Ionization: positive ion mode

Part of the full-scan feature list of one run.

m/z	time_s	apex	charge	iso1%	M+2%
298.093	498	9.3e6	1	8	2
204.087	498	3.3e6	1	8	-
297.097	498	2.4e6	-	-	-
171.113	498	2.0e6	1	8	-
314.053	498	1.5e6	1	8	-
269.039	498	1.3e6	1	7	-
173.021	498	8.5e5	-	-	-
391.080	498	6.6e5	1	12	-
281.067	498	6.0e5	-	-	-
104.107	500	1.1e7	-	-	-
104.107	506	1.2e7	1	6	-
219.097	506	3.0e6	1	9	-
303.049	506	2.7e6	1	8	-
104.071	506	1.6e6	1	5	-
319.023	506	7.9e5	-	-	-
495.139	506	6.0e5	1	22	-
252.144	506	5.9e5	1	12	-
214.032	507	1.3e6	1	9	-
166.071	507	7.1e5	-	-	-
234.077	507	7.1e5	-	-	-
302.052	507	6.7e5	-	-	-
250.092	507	6.2e5	-	-	-
195.061	507	5.5e5	-	-	-
233.077	507	5.5e5	-	-	-
257.077	509	1.9e6	1	11	-
221.113	509	6.4e5	-	-	-
232.043	510	4.9e6	1	6	-
148.061	510	7.3e5	-	-	-
144.029	510	5.9e5	-	-	-
212.095	512	3.2e7	1	8	4
165.088	512	1.9e7	1	1	-
174.040	512	1.0e7	1	6	1
192.050	512	8.6e6	1	7	1
210.061	512	2.4e6	1	6	-
190.035	512	2.3e6	-	-	-
209.077	512	1.9e6	1	6	-
291.051	512	1.8e6	1	10	-
208.045	512	1.7e6	1	8	-
308.078	512	1.6e6	1	12	-
338.050	512	1.4e6	-	-	-
191.066	512	1.4e6	1	8	-
340.047	512	1.2e6	-	-	-
118.079	512	1.1e6	-	-	-
247.092	512	9.5e5	1	12	-
176.055	512	9.0e5	-	-	-
313.033	512	8.7e5	-	-	-
146.045	512	8.3e5	-	-	-
336.053	512	8.2e5	-	-	-
444.056	512	6.8e5	-	-	-
713.066	513	3.3e6	1	8	83
711.069	513	2.6e6	1	11	-
717.060	513	1.5e6	1	5	40
709.071	513	1.4e6	1	9	-
107.065	513	1.4e6	-	-	-
156.029	513	7.9e5	-	-	-
446.053	513	6.2e5	-	-	-
147.029	513	6.0e5	-	-	-
342.044	513	5.8e5	-	-	-
280.102	513	5.6e5	-	-	-
448.050	513	5.6e5	-	-	-
274.092	515	6.5e5	1	12	32
265.066	515	5.9e5	-	-	-
165.088	516	4.5e7	-	-	-
120.066	516	3.2e7	1	4	-
156.077	516	3.0e7	1	6	1
125.076	516	1.8e7	-	-	-
102.055	516	5.3e6	1	3	-
118.079	516	3.5e6	-	-	-
132.076	516	2.6e6	-	-	-
74.060	516	2.2e6	1	3	-
78.067	516	1.5e6	-	-	-
265.111	516	1.1e6	1	13	-
110.071	516	1.0e6	-	-	-
124.073	516	6.2e5	-	-	-
164.091	516	6.1e5	-	-	-
332.146	516	5.6e5	-	-	-
203.066	517	9.9e6	1	8	-
133.069	517	5.5e6	1	3	-
86.060	517	1.8e6	1	4	8
164.085	517	1.7e6	-	-	-
132.066	519	9.3e7	1	0	1
118.086	520	2.4e6	-	-	-
94.062	520	9.5e5	-	-	-
132.076	523	5.4e6	1	5	3
185.056	523	1.4e6	-	-	-
258.110	525	1.5e8	1	9	1
90.055	525	1.9e6	1	4	-
310.113	525	1.1e6	1	15	-
125.000	525	6.7e5	-	-	-
184.073	525	5.7e5	-	-	-
280.092	526	1.1e6	1	11	-
225.048	526	6.2e5	-	-	-
441.162	528	3.0e7	1	21	3
258.095	528	8.4e5	-	-	-
94.062	529	2.5e6	-	-	-
90.055	529	2.0e6	1	4	-
251.124	529	1.8e6	1	8	-
129.066	529	1.0e6	-	-	-
666.132	534	1.6e6	1	24	5
131.118	537	1.0e6	-	-	-
84.044	540	3.7e6	-	-	-
146.093	541	1.3e6	-	-	-
147.076	543	1.4e8	-	-	-
170.058	544	9.9e5	-	-	-
132.077	546	6.3e5	-	-	-
293.145	546	5.9e5	-	-	-
348.070	547	3.5e6	1	11	-
169.058	547	3.0e6	1	6	-
136.062	547	5.7e5	-	-	-
147.124	548	1.3e6	-	-	-
147.031	548	8.4e5	-	-	-
130.050	550	4.3e8	1	6	1
171.076	550	1.3e7	1	9	-
101.071	550	5.5e6	-	-	-
131.118	550	2.1e6	1	12	-
665.119	550	2.0e6	-	-	-
507.126	550	7.3e5	1	21	-
147.076	551	3.8e8	1	0	1
148.080	551	2.2e7	1	2	1
131.047	551	1.7e6	1	8	-
84.044	553	1.5e7	1	5	-
130.045	553	1.6e6	-	-	-
126.022	553	9.0e5	-	-	-
664.116	554	7.5e6	-	-	-
148.074	554	3.1e6	-	-	-
130.054	554	2.5e6	-	-	-
130.010	554	1.2e6	-	-	-
332.561	554	6.6e5	2	26	-
848.133	556	6.4e5	1	27	-
141.018	557	1.8e6	-	-	-
133.061	559	6.4e7	1	5	1
177.039	559	1.1e7	-	-	-
116.034	559	2.4e6	-	-	-
493.110	559	1.1e6	-	-	-
176.067	559	5.8e5	-	-	-
104.071	560	1.7e6	-	-	-
118.086	560	1.7e6	-	-	-
74.023	560	5.7e5	-	-	-
131.053	562	8.6e6	-	-	-
233.077	562	4.5e6	1	9	-
130.046	562	9.0e5	-	-	-
133.061	563	6.5e7	-	-	-
361.057	563	1.1e7	-	-	-
423.110	563	6.7e6	1	14	4
87.055	563	4.0e6	-	-	-
141.018	563	3.5e6	1	6	-
360.060	563	2.9e6	-	-	-
377.087	563	1.4e6	-	-	-
131.118	563	1.3e6	1	10	-
368.082	563	1.1e6	1	13	-
174.040	563	9.9e5	-	-	-
90.055	563	8.2e5	-	-	-
373.037	563	6.1e5	1	11	-
430.064	563	5.9e5	-	-	-
134.058	563	5.7e5	-	-	-
177.039	564	1.7e7	1	7	1
378.083	564	5.5e6	1	12	-
420.106	564	1.5e6	1	20	10
192.050	564	1.4e6	1	9	-
251.069	564	1.2e6	-	-	-
95.013	564	1.2e6	-	-	-
255.016	564	1.0e6	-	-	-
191.066	564	9.9e5	-	-	-
276.998	564	9.2e5	-	-	-
237.006	564	8.7e5	-	-	-
743.089	564	7.6e5	-	-	-
210.061	564	5.5e5	-	-	-
383.038	567	8.2e6	1	13	-
199.021	567	3.2e6	1	8	-
194.066	567	2.2e6	1	8	-
382.042	567	2.0e6	-	-	-
129.018	567	2.0e6	-	-	-
362.060	567	1.5e6	1	24	19
551.073	567	9.3e5	1	31	-
399.012	567	8.0e5	1	18	-
375.040	569	8.4e5	1	27	-
380.099	569	6.1e5	-	-	-
110.057	570	5.9e6	-	-	-
76.039	570	5.7e6	-	-	-
224.076	570	3.5e6	-	-	-
79.043	570	7.7e5	-	-	-
416.067	570	6.3e5	-	-	-
190.071	570	6.3e5	-	-	-
166.071	570	6.1e5	-	-	-
308.090	572	2.0e8	1	11	4
106.050	572	2.1e7	1	3	-
84.044	572	8.9e6	-	-	-
162.076	572	5.1e6	1	8	-
102.055	572	2.5e6	-	-	-
179.048	572	2.3e6	-	-	-
311.095	572	2.0e6	1	12	6
180.087	572	1.9e6	1	9	-
88.039	572	1.5e6	-	-	-
233.059	572	1.4e6	1	13	-
76.021	572	1.4e6	-	-	-
83.060	572	6.5e5	-	-	-
466.099	572	6.3e5	-	-	-
216.063	573	2.4e6	1	8	-
144.066	573	5.8e5	-	-	-
308.105	575	8.4e5	-	-	-
148.052	575	6.0e5	-	-	-
399.144	576	7.4e6	1	18	4
330.072	576	4.7e6	1	10	-
148.065	576	1.9e6	-	-	-
148.054	576	1.8e6	-	-	-
252.107	576	1.7e6	1	9	-
615.174	576	1.3e6	1	21	-
508.110	576	1.2e6	-	-	-
130.054	576	1.2e6	-	-	-
148.012	576	9.1e5	-	-	-
346.046	576	6.4e5	-	-	-
84.044	579	1.4e7	1	5	-
154.074	579	5.8e6	-	-	-
148.060	580	2.6e8	1	0	1
149.064	580	1.5e7	1	2	2
102.055	580	1.1e7	1	4	-
491.157	580	2.4e6	1	16	-
131.034	580	1.2e6	-	-	-
513.140	580	1.2e6	1	14	-
131.047	580	5.7e5	-	-	-
125.000	582	1.7e6	-	-	-
136.064	582	1.4e6	-	-	-
184.073	583	4.3e8	1	5	1
185.071	583	1.2e6	-	-	-
367.139	585	3.0e7	1	12	2
206.055	585	3.2e6	-	-	-
98.984	585	6.5e5	-	-	-
389.121	586	1.3e6	-	-	-
222.029	586	5.6e5	-	-	-
184.008	588	1.0e6	-	-	-
161.129	589	1.1e6	-	-	-
395.160	589	6.1e5	-	-	-
427.106	589	6.0e5	-	-	-
262.050	592	5.2e6	1	3	3
134.045	597	1.5e6	1	7	-
139.055	597	1.2e6	-	-	-
378.068	597	1.1e6	-	-	-
263.087	597	7.8e5	-	-	-
84.044	598	1.8e6	-	-	-
356.086	600	8.5e5	-	-	-
173.021	601	7.8e6	1	3	1
98.984	601	1.5e6	-	-	-
195.003	603	1.8e6	1	4	-
345.034	603	1.2e6	1	7	-
320.074	603	6.7e5	1	9	-
120.066	606	5.6e5	-	-	-
166.071	608	2.6e7	1	5	1
428.036	608	5.6e6	1	10	2
250.092	610	1.2e6	1	9	-
104.107	614	1.2e6	-	-	-
608.089	616	2.2e6	1	20	5
245.113	616	7.3e5	1	10	-
204.087	617	7.9e5	1	11	-
136.062	617	6.2e5	1	6	-
191.066	619	8.8e5	1	9	-
265.103	620	6.4e5	-	-	-
293.098	622	6.8e6	1	11	2
230.066	622	7.9e5	1	8	-
210.061	622	6.3e5	1	8	-
249.045	625	4.7e6	1	2	9
231.097	629	1.1e6	1	10	-
263.123	640	1.1e7	1	11	1
335.073	644	8.2e5	1	10	-
244.079	646	1.1e6	1	11	-
203.053	647	2.1e6	1	6	-
148.061	652	6.0e6	-	-	-
147.077	652	2.8e6	1	5	-
118.086	653	1.7e6	-	-	-
273.037	656	6.0e5	1	8	-
136.062	661	1.9e6	-	-	-
529.971	664	2.9e6	1	24	16
570.999	664	2.6e6	1	27	15
508.003	665	1.7e7	1	11	3
136.062	665	3.7e6	-	-	-
118.086	665	1.5e6	-	-	-
213.098	665	6.5e5	1	11	-
737.993	667	2.1e6	1	32	19
210.061	668	5.8e5	-	-	-
136.062	670	3.7e6	1	6	-
231.011	670	2.9e6	1	7	2
226.056	671	7.0e6	1	7	2
442.063	671	8.5e5	1	15	-
291.129	671	6.9e5	1	12	-
405.009	673	8.8e5	1	10	-
584.088	673	7.2e5	1	19	-
334.076	673	5.8e5	1	13	-
422.035	673	5.6e5	1	11	-
135.048	680	1.3e6	-	-	-
706.014	682	6.9e5	1	26	19
74.023	682	6.0e5	-	-	-
131.045	682	5.5e5	-	-	-
177.051	683	4.5e7	1	6	1
134.045	683	2.9e7	1	0	1
159.040	683	6.1e6	1	6	1
353.093	683	3.1e6	1	11	3
88.039	683	1.5e6	-	-	-
135.048	683	1.5e6	1	19	-
116.034	683	8.7e5	1	5	-
199.033	686	1.2e7	1	5	1
375.075	686	9.7e5	1	11	-
427.095	686	7.5e5	1	14	8
242.642	688	7.0e5	2	22	-
215.006	688	5.6e5	-	-	-
710.077	691	1.3e6	-	-	-
709.933	691	1.2e6	-	-	-
828.089	691	6.6e5	-	-	-
305.097	692	3.2e6	1	13	2
327.079	692	1.7e6	1	12	-
277.103	692	1.3e6	1	11	-
709.790	694	9.9e5	-	-	-
710.220	694	9.4e5	-	-	-
226.056	698	1.3e6	1	7	-
180.087	703	9.6e5	1	7	-
231.011	704	2.3e6	-	-	-
340.080	706	2.7e6	1	11	4
293.102	706	1.2e6	1	9	-
130.050	713	1.1e7	1	6	-
148.061	713	2.7e6	1	5	-
165.088	713	2.2e6	-	-	-
118.086	713	2.0e6	-	-	-
147.077	713	1.9e6	-	-	-
442.063	713	1.1e6	-	-	-
278.087	713	7.9e5	1	11	-
258.110	713	6.5e5	-	-	-
613.158	718	9.7e6	1	27	10
619.166	718	2.0e6	1	19	10
635.141	718	1.1e6	1	25	10
136.062	718	1.1e6	-	-	-
188.176	718	5.8e5	1	8	-
464.097	719	8.4e5	1	18	4
484.976	732	1.1e6	1	12	4
502.003	733	1.3e6	1	10	3
341.069	733	7.1e5	1	9	4
547.972	733	5.9e5	1	25	16
444.031	735	5.4e5	1	11	4
483.992	750	8.7e5	1	11	4
133.097	752	5.5e5	1	7	-
306.093	761	1.1e7	1	11	-
328.075	761	6.4e6	1	12	2
633.160	761	3.5e6	1	22	6
263.087	761	2.0e6	1	10	2
344.049	761	1.2e6	1	10	7
611.178	761	6.8e5	1	22	11
161.129	770	9.9e5	1	8	-
523.998	790	1.7e6	1	12	4
137.104	804	6.2e5	-	-	-
155.127	815	5.1e6	-	-	-
137.104	815	2.0e6	-	-	-
130.086	815	9.2e5	1	7	-
147.113	815	8.4e5	1	6	-
146.165	820	5.3e5	-	-	-
344.058	834	1.0e6	1	11	2
322.076	835	1.9e6	1	13	3
175.119	845	4.3e7	1	7	-
146.165	845	6.0e5	-	-	-
118.086	846	1.5e6	-	-	-
197.101	846	6.7e5	1	6	-
176.116	846	6.7e5	1	6	3
184.124	849	9.4e5	-	-	-
185.127	851	2.2e7	-	-	-
218.186	854	5.8e5	1	10	-
171.149	969	6.0e5	-	-	-
165.087	1029	7.1e5	-	-	-
165.087	1054	2.7e6	-	-	-
89.107	1081	5.5e5	-	-	-
146.165	1091	1.1e6	-	-	-
144.982	1091	8.9e5	-	-	-
171.149	1093	6.1e5	-	-	-
144.982	1096	9.1e5	-	-	-
128.993	1102	6.8e5	-	-	-
118.086	1103	1.3e6	-	-	-
146.165	1103	1.0e6	-	-	-
128.946	1103	5.8e5	-	-	-
128.948	1105	1.6e6	-	-	-
130.958	1105	1.6e6	-	-	-
128.949	1106	1.8e6	-	-	-
128.992	1106	1.0e6	-	-	-
605.792	1106	6.5e5	-	-	-
208.938	1108	7.4e6	1	2	-
698.765	1108	1.4e6	-	-	-
447.849	1108	9.0e5	-	-	-
718.801	1108	5.9e5	-	-	-
234.918	1109	9.3e7	1	3	1
274.910	1109	7.4e7	1	2	-
340.881	1109	4.1e7	1	4	2
380.874	1109	2.4e7	1	4	-
402.882	1109	1.2e7	1	5	-
424.864	1109	1.1e7	-	-	-
552.811	1109	8.9e6	1	7	-
769.810	1109	1.0e6	1	15	-
696.819	1109	9.3e5	1	17	-
707.810	1109	8.3e5	-	-	-
791.793	1109	6.7e5	-	-	-
541.820	1109	6.7e5	-	-	-
932.703	1109	6.4e5	-	-	-
643.837	1109	6.2e5	-	-	-
870.701	1109	6.1e5	-	-	-
601.847	1109	5.8e5	-	-	-
530.829	1111	4.3e6	1	7	-
658.774	1111	3.8e6	1	9	6
